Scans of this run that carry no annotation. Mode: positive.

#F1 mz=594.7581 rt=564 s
LARGE (> 10 %): [81.0287 87.0423 99.0792 108.0845 115.0737 117.0890 137.1048 166.1287 175.1309 186.1251 195.8028 215.1476 224.1687 233.1738 273.1859 310.3109 389.2477 447.2921]

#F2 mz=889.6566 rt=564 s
LARGE (> 10 %): [99.0790 101.0949 117.0894 175.1322 215.1439 233.1737 244.1655 273.1881 302.2071 447.2931 505.3354 563.3759 621.4204 679.4589 737.5003 795.5448 887.6016 888.1010]

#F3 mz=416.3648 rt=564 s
LARGE (> 10 %): [151.0742 191.1072 416.3629]
SMALL (≤ 10 %): [79.0540 80.9456 123.0810 150.0666 152.0797 165.0881 176.0828 177.0903 192.1072 414.3244]

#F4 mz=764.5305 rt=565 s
LARGE (> 10 %): [762.5341 762.8782 764.5271]
SMALL (≤ 10 %): [99.0804 101.0696 117.0907 175.1331 215.1419 233.1735 267.1806 438.2834 467.3105 505.3321 525.3502 621.4299 679.4623 737.5022 763.0128]

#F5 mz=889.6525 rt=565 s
LARGE (> 10 %): [101.0951 117.0891 175.1319 215.1453 233.1750 244.1650 273.1854 302.2076 389.2511 447.2913 505.3333 563.3753 621.4155 679.4577 737.5044 795.5430 887.6030 888.0999]

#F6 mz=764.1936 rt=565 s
LARGE (> 10 %): [99.0796 101.0695 117.0889 762.5366 764.1895]
SMALL (≤ 10 %): [87.0429 157.1198 175.1318 273.1840 344.9011 389.2515 447.2964 467.8082 496.3309 496.8440 505.3361 563.3784 679.4561]

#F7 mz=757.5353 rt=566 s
LARGE (> 10 %): [81.0295 87.0421 99.0792 117.0900 157.1205 175.1330 186.1220 233.1741 305.8715 409.2690 438.2911 447.2952 467.3091 496.3272 505.3287 525.3525 563.3812 621.4283]

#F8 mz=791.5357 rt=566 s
LARGE (> 10 %): [99.0780 117.0891 157.1216 206.1413 235.1593 787.5353 789.0547 789.5523 791.5331]
SMALL (≤ 10 %): [81.0274 87.0419 227.2008 311.2989 337.1006 787.5720 788.0386 788.5475 789.4457]

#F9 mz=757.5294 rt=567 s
LARGE (> 10 %): [87.0420 99.0779 101.0951 117.0897 175.1312 186.1251 233.1735 325.2182 389.2513 409.2676 447.2916 496.3307 496.8279 505.3327 554.3730 679.4628 737.5034 757.5186]

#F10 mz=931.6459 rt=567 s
LARGE (> 10 %): [929.1641 929.6697 931.6447]
SMALL (≤ 10 %): [99.0787 117.0892 175.1329 233.1756 371.2397 447.2915 505.3375 621.3959 679.4670 737.4918 764.1828 795.5597 911.6141 927.6771 928.6631]

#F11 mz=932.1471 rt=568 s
LARGE (> 10 %): [929.1700 929.6727 930.1749 930.6372 932.1481]
SMALL (≤ 10 %): [117.0907 157.1225 175.1336 233.1734 337.1012 505.3329 563.3813 621.4192 677.4467 679.4714 795.5303 853.5864 928.6409]

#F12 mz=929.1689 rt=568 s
LARGE (> 10 %): [99.0802 117.0879 175.1305 389.2498 447.3020 505.3341 506.3487 563.3751 621.4137 679.4697 737.5049 738.5089 795.5328 844.0638 844.5807 853.5438 926.6921 929.1628]

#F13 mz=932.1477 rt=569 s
LARGE (> 10 %): [929.1681 929.6698 930.1753 930.6429 932.1483]
SMALL (≤ 10 %): [99.0799 115.0752 117.0902 505.3374 561.3603 622.4238 679.4579 680.4622 795.5519 795.5800 853.5820 928.1599 928.6562]

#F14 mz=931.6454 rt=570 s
LARGE (> 10 %): [929.1697 929.6690 931.6454]
SMALL (≤ 10 %): [117.0913 175.1328 233.1701 447.2917 505.3347 563.3807 621.4141 679.4574 737.4957 795.5424 853.5912 911.6304 921.1679 928.1738 928.6498]

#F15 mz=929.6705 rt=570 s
LARGE (> 10 %): [99.0792 117.0898 175.1348 505.3387 563.3708 621.4169 622.4200 679.4598 737.4962 795.5404 853.5885 927.1951 927.6775 928.1613 929.6692]
SMALL (≤ 10 %): [331.2125 389.2532 680.4639]

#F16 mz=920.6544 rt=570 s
LARGE (> 10 %): [99.0791 101.0952 115.0746 117.0898 157.1202 175.1310 233.1728 244.1660 273.1847 447.2970 505.3380 621.4214 677.9765 679.4579 789.9953 916.6193 917.1271 917.6299]

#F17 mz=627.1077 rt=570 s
LARGE (> 10 %): [99.0787 117.0892 175.1338 186.1248 215.1431 233.1737 247.8311 286.8583 325.2036 331.2065 380.2450 447.2963 487.3274 496.3398 505.3425 563.3713 621.4179 625.5013]

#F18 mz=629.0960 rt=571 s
LARGE (> 10 %): [629.0959]
SMALL (≤ 10 %): [81.0290 117.0912 186.1258 215.1423 244.1631 247.8297 267.1766 273.1874 286.8608 409.2672 438.2915 447.2907 563.3786 621.4171 621.7585 627.1142 627.4552]

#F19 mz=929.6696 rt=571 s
LARGE (> 10 %): [117.0909 157.1027 447.2930 505.3363 563.3833 621.4186 679.4586 737.4963 795.5453 853.5848 911.6201 928.1605 929.6697]
SMALL (≤ 10 %): [99.0803 175.1319 854.5870 926.6953 927.1924]

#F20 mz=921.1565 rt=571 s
LARGE (> 10 %): [99.0779 101.0951 115.0729 117.0898 157.1216 175.1310 233.1747 244.1655 273.1885 302.2077 331.2282 505.3354 563.3776 679.4604 789.9924 795.5378 917.1194 917.6230]

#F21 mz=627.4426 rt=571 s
LARGE (> 10 %): [81.0298 99.0806 117.0900 157.1047 175.1330 186.1219 247.8312 248.1645 267.1754 273.1826 305.8692 371.2375 447.2901 467.3037 505.3292 563.3671 621.4194 625.4987]

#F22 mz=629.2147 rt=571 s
LARGE (> 10 %): [629.2152]
SMALL (≤ 10 %): [81.0454 117.1095 175.1633 186.1581 215.1847 233.2187 244.2128 247.8756 305.9302 325.2792 409.3416 438.3734 447.3768 505.4275 563.4854 621.5347 627.5711]

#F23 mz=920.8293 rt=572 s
LARGE (> 10 %): [99.0984 115.0958 117.1123 157.1520 175.1659 215.1842 233.2183 244.2106 273.2390 331.2874 447.3799 505.4328 621.5352 679.5877 737.6406 916.7998 917.2968 917.7957]

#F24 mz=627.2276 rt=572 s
LARGE (> 10 %): [81.0448 99.0983 117.1122 186.1574 215.1862 244.2080 247.8756 248.2104 267.2258 273.2385 305.9341 389.3260 438.3754 447.3724 505.4271 563.4827 621.5430 625.6178]

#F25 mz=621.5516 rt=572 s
LARGE (> 10 %): [99.0973 117.1113 157.1496 175.1657 186.1584 215.1848 233.2195 247.8735 267.2262 389.3249 409.3488 438.3672 447.3758 563.4813 618.8561 619.1934 619.4912 619.5516]

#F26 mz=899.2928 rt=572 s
LARGE (> 10 %): [87.0585 117.1129 203.1672 878.7688 879.2675 879.7664 896.8220 897.3157 899.2935]
SMALL (≤ 10 %): [175.1660 261.2184 533.4339 679.5886 842.0811 879.3265 880.2502 895.2605 896.2834]

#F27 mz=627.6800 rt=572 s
LARGE (> 10 %): [99.1148 117.1340 215.2268 244.2553 247.9254 248.2576 267.2812 273.2849 313.3156 331.3335 380.3887 409.4220 447.4608 467.4827 505.5229 563.5923 621.6581 625.7269]

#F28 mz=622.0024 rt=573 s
LARGE (> 10 %): [81.0599 99.1172 117.1335 175.1986 186.1939 215.2264 228.9034 244.2579 247.9220 267.2805 302.3212 389.3968 409.4224 438.4546 447.4601 505.5260 619.3108 619.6022]

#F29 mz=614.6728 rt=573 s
LARGE (> 10 %): [81.0612 87.0761 99.1155 108.1263 115.1173 117.1346 157.1819 166.1903 175.1964 186.1931 204.2333 215.2364 233.2624 244.2613 447.4647 505.5276 611.6179 612.1237]

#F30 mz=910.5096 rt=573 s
LARGE (> 10 %): [87.0757 99.1153 101.1334 108.1278 115.1187 117.1348 157.1803 159.1971 175.1982 204.2312 233.2637 233.7644 262.2962 291.3235 349.3875 425.4730 893.9731 907.9844]

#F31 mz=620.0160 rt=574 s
LARGE (> 10 %): [81.0596 99.1157 115.1162 117.1347 175.1962 215.2270 233.2605 247.9218 267.2765 273.2891 313.3172 380.3915 389.3948 409.4241 438.4537 447.4642 467.4854 505.5221]

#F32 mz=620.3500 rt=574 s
LARGE (> 10 %): [81.0599 99.1155 117.1337 175.1989 215.2259 244.2584 247.9228 267.2773 273.2897 313.3201 351.3599 380.3908 389.4001 438.4555 447.4653 467.9920 505.5270 563.5903]

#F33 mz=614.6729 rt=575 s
LARGE (> 10 %): [87.0762 99.1157 101.1327 108.1251 115.1171 117.1344 137.1572 157.1806 166.1891 175.1975 186.1955 195.2216 195.8799 215.2296 233.2628 447.4570 505.5244 563.5898]

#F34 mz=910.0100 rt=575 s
LARGE (> 10 %): [87.0775 99.1178 101.1335 108.1262 115.1183 117.1338 137.1574 157.1828 159.1987 166.1906 175.1977 204.2354 233.2625 234.2681 262.2963 291.3253 349.3891 416.4615]

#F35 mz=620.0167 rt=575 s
LARGE (> 10 %): [81.0603 99.1179 117.1336 175.1973 186.1950 215.2261 233.2620 244.2601 247.9225 267.2750 302.3232 380.3902 389.4000 409.4200 438.4557 447.4604 505.5219 563.5974]

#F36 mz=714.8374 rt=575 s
LARGE (> 10 %): [158.1380 203.2064 211.2316 321.3755 339.3949 414.4551 415.4586 711.7964 712.4337 714.8294]
SMALL (≤ 10 %): [133.1495 136.1700 175.1977 187.2203 257.2871 697.4553 712.0872 712.8629]

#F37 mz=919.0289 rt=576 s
LARGE (> 10 %): [101.1334 117.1341 157.1800 175.1986 186.1938 215.2263 233.2625 244.2579 273.2916 302.3221 505.5299 563.5881 621.6561 679.7196 737.7838 795.8450 916.9679 917.4703]

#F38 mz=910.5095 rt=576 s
LARGE (> 10 %): [87.0755 99.1166 101.1337 108.1265 115.1178 117.1339 157.1796 159.1964 166.1866 175.1979 176.2017 195.2247 204.2303 233.2624 291.3277 320.3608 320.8600 407.4450]

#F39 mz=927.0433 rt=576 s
LARGE (> 10 %): [99.1156 117.1333 175.1987 389.3997 447.4612 505.5260 563.5881 564.5978 621.6516 679.7170 680.7207 737.7861 738.7847 795.8457 796.8439 853.9042 911.9684 927.0502]

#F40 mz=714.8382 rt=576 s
LARGE (> 10 %): [87.0752 117.1347 321.3769 339.3892 414.4575 415.4649 429.4270 457.1423 511.1269 660.3005 711.7105 711.7537 711.8090 712.1008 712.7573]
SMALL (≤ 10 %): [215.2640 712.7089 712.8157]

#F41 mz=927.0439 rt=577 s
LARGE (> 10 %): [117.1349 175.1989 389.3988 447.4631 505.5243 563.5923 564.5944 621.6531 622.6547 679.7161 680.7155 737.7809 738.7845 795.8468 796.8546 853.9084 911.9731 922.3652]

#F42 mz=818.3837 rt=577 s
LARGE (> 10 %): [87.0759 99.1177 157.1825 175.2022 215.2455 229.2312 764.4811 764.8122 770.2676 792.3462 797.8494 798.3633 814.8450 815.3459 815.8592 816.3677 816.8692 818.3896]

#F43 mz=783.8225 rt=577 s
LARGE (> 10 %): [780.8090 781.5003 781.8353 782.1669 783.8301]
SMALL (≤ 10 %): [115.1183 117.1392 203.2054 206.2210 233.2624 318.0142 371.3779 445.4092 499.5611 511.5992 680.7068 779.8235 781.9192]

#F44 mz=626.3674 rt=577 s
LARGE (> 10 %): [87.0753 99.1158 117.1340 186.1931 215.2245 233.2639 247.9229 267.2777 302.3244 305.9910 344.6986 380.3881 389.3987 438.4555 447.4601 505.5236 563.5928 621.6517]

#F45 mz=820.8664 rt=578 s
LARGE (> 10 %): [157.1804 764.4915 764.8181 765.1425 816.8784 818.3833 818.8907 820.8640]
SMALL (≤ 10 %): [99.1182 101.1074 101.1351 206.2167 337.2325 764.4545 798.3609 798.8661 816.9238 817.3878]

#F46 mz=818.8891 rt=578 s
LARGE (> 10 %): [99.1149 157.1769 273.3134 293.3216 337.2328 764.4928 764.7951 765.1563 769.3107 797.8547 798.3503 814.8534 815.3522 815.8733 815.9240 816.3726 816.8843 818.8960]

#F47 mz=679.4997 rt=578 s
LARGE (> 10 %): [337.2312 338.2364 365.2732 366.2755]
SMALL (≤ 10 %): [677.6601]

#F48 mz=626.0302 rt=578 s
LARGE (> 10 %): [81.0616 117.1349 175.1986 186.1945 215.2282 233.2621 244.2619 247.9242 267.2766 273.2910 325.3443 389.3983 409.4239 438.4570 447.4646 505.5283 563.5890 621.6572]

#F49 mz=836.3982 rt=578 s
LARGE (> 10 %): [87.0763 99.1179 157.1817 175.1984 206.2176 215.2275 215.2391 273.2906 313.3186 409.4217 467.4897 525.5500 783.8324 784.1683 833.4153 833.9136 834.4130 836.3964]

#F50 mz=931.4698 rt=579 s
LARGE (> 10 %): [505.5276 563.5923 621.6544 679.7188 737.7822 795.8444 928.4935 928.9974 929.5206 931.4766]
SMALL (≤ 10 %): [87.0740 99.1174 117.1343 233.2629 331.3402 389.3963 680.7238 853.9111]

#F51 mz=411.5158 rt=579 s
LARGE (> 10 %): [81.0984 95.1180 123.1250 133.1475 135.1644 143.1361 147.1371 149.1882 153.1850 161.1575 161.1961 191.2135 209.1627 215.2282 233.0145 263.2434 274.2522 295.9859]

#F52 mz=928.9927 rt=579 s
LARGE (> 10 %): [87.0762 117.1346 175.1993 389.4020 447.4633 505.5244 563.5927 621.6516 679.7186 737.7762 738.7865 795.8488 853.9170 854.9146 908.4562 911.9741 927.0416 928.9946]

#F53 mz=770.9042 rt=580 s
LARGE (> 10 %): [87.0736 108.1262 115.1163 117.1355 121.1482 175.1941 485.4652 503.5293 513.5586 560.7622 572.7520 590.7617 591.7607 609.8157 752.8904 753.8860 767.8922 768.8400]

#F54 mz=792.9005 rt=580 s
LARGE (> 10 %): [792.8953]
SMALL (≤ 10 %): [101.1075 154.1568 243.2343 287.3075 293.3163 319.3417 337.2342 464.4728 482.4818 629.3563 643.1964 747.7742 749.7650 764.8336 789.8298 789.8701 790.9093]

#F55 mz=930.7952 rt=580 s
LARGE (> 10 %): [928.3202 928.8192 930.7968]
SMALL (≤ 10 %): [87.0589 117.1122 157.1527 331.2903 447.3764 505.4285 563.4797 621.5369 679.5919 737.6373 795.6889 853.7509 907.7960 908.2877 927.3564]

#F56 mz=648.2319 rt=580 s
LARGE (> 10 %): [337.1676 648.2299]
SMALL (≤ 10 %): [81.0446 338.1756 646.6302]

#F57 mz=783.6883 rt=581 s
LARGE (> 10 %): [87.0584 258.2165 779.6781 780.0308 781.3540 781.6781 781.7470 782.0338 783.6873]
SMALL (≤ 10 %): [81.0446 117.1116 157.1485 232.1546 369.9796 467.4011 495.4112 554.4871 621.5365]

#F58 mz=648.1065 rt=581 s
LARGE (> 10 %): [337.1041 648.1067]
SMALL (≤ 10 %): [81.0301 99.0791 175.1324 267.1802 338.1059 361.2308 645.5041 646.4506 646.5002]

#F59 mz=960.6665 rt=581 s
LARGE (> 10 %): [958.1920 958.6826 960.6656]
SMALL (≤ 10 %): [117.0884 157.1014 233.1753 563.3744 621.4111 679.4599 737.5107 792.5922 795.5427 796.5555 930.6329 932.1498 957.1824 957.6826 958.4771]

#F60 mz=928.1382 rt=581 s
LARGE (> 10 %): [87.0429 117.0905 175.1301 313.1945 505.3338 563.3845 564.3754 621.4183 679.4595 737.4966 795.5466 907.6293 908.1129 908.6229 911.6304 925.6612 926.1674 928.1409]

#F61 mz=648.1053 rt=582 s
LARGE (> 10 %): [337.1039 648.1084]
SMALL (≤ 10 %): [81.0295 99.0792 117.0883 175.1310 186.1200 267.1764 273.1850 305.8760 338.1066 361.2328 380.2426 505.3346 621.4267 645.5125 646.4437]

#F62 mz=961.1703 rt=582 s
LARGE (> 10 %): [958.1893 958.6837 959.1946 959.6597 961.1691]
SMALL (≤ 10 %): [117.0882 157.1243 175.1317 233.1754 389.2466 505.3340 563.3786 621.4229 679.4503 737.4959 957.1824 957.6832 957.9937]

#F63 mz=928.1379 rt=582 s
LARGE (> 10 %): [87.0427 117.0914 175.1310 447.2960 505.3343 621.4076 679.4663 907.6111 908.1127 908.6268 909.1226 925.6564 926.1602 928.1432]
SMALL (≤ 10 %): [200.1185 389.2539 563.3871 924.1248]

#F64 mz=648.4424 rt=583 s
LARGE (> 10 %): [337.1045 648.4432]
SMALL (≤ 10 %): [81.0287 115.0738 117.0916 175.1329 186.1232 233.1738 244.1654 247.8299 267.1773 338.1059 447.2908 467.3060 505.3359 563.3764 621.4205 646.4518]

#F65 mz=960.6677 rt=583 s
LARGE (> 10 %): [958.1904 958.6876 960.6671]
SMALL (≤ 10 %): [117.0889 175.1321 447.2924 505.3334 563.3757 621.4234 622.4200 679.4607 737.5022 795.5429 796.5345 853.5836 911.6229 957.1754 957.6797]

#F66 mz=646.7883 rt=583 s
LARGE (> 10 %): [81.0287 117.0915 186.1254 247.8291 267.1743 337.1040 380.2516 409.2742 447.2948 505.3414 563.3768 621.4161]
SMALL (≤ 10 %): [175.1329 244.1651 248.1633 302.2073 306.2051 389.2502]

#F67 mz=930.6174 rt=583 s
LARGE (> 10 %): [87.0428 907.6187 908.1240 928.1427 928.6419 930.6196]
SMALL (≤ 10 %): [81.0308 117.0902 175.1329 229.1402 341.1946 505.3350 621.4200 737.5042 853.5742 908.6292 927.1456 928.8324]

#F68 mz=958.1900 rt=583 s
LARGE (> 10 %): [87.0435 175.1328 389.2542 447.2967 505.3350 561.3661 563.3777 621.4161 622.4197 679.4646 737.5031 738.4977 795.5400 853.5865 854.5901 911.6156 956.2052 958.1925]

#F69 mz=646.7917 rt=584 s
LARGE (> 10 %): [117.0897 175.1320 215.1447 233.1737 244.1639 247.8286 267.1764 273.1857 286.8650 305.8751 337.1053 389.2511 438.2911 447.2919 496.3319 505.3312 621.4184 646.7928]

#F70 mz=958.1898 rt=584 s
LARGE (> 10 %): [99.0798 117.0900 157.1238 175.1324 233.1729 389.2489 447.2889 505.3365 563.3687 679.4547 737.5078 738.5115 795.5413 853.5848 854.5925 956.2244 958.1905]
SMALL (≤ 10 %): [621.4066]

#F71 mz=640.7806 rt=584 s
LARGE (> 10 %): [81.0288 99.0778 117.0894 175.1320 244.1683 247.8303 267.1739 325.2044 380.2485 389.2529 438.2943 447.2941 467.3115 505.3310 621.4128 638.0955 638.4278 638.7644]

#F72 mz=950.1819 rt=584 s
LARGE (> 10 %): [101.0955 115.0742 117.0907 175.1321 215.1456 233.1772 244.1636 273.1841 302.2075 331.2229 447.3004 505.3358 621.4209 679.4650 945.6483 946.1454 946.6523 947.1522]

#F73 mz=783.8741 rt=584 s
LARGE (> 10 %): [87.0429 781.2273 781.5469 781.8903 782.2253 783.8738]
SMALL (≤ 10 %): [81.0289 115.0734 117.0881 157.1189 175.1304 429.2812 438.2881 496.3266 563.3782 621.4146 679.4520 780.5851]

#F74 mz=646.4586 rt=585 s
LARGE (> 10 %): [81.0297 99.0772 117.0891 175.1321 186.1230 233.1726 247.8292 267.1783 273.1879 305.8751 325.2175 337.1053 409.2654 447.2940 467.3090 505.3349 563.3772 646.4584]

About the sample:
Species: Homo sapiens
MS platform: maXis
Sample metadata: material: feces
Project: Danone fermentation study
Accession: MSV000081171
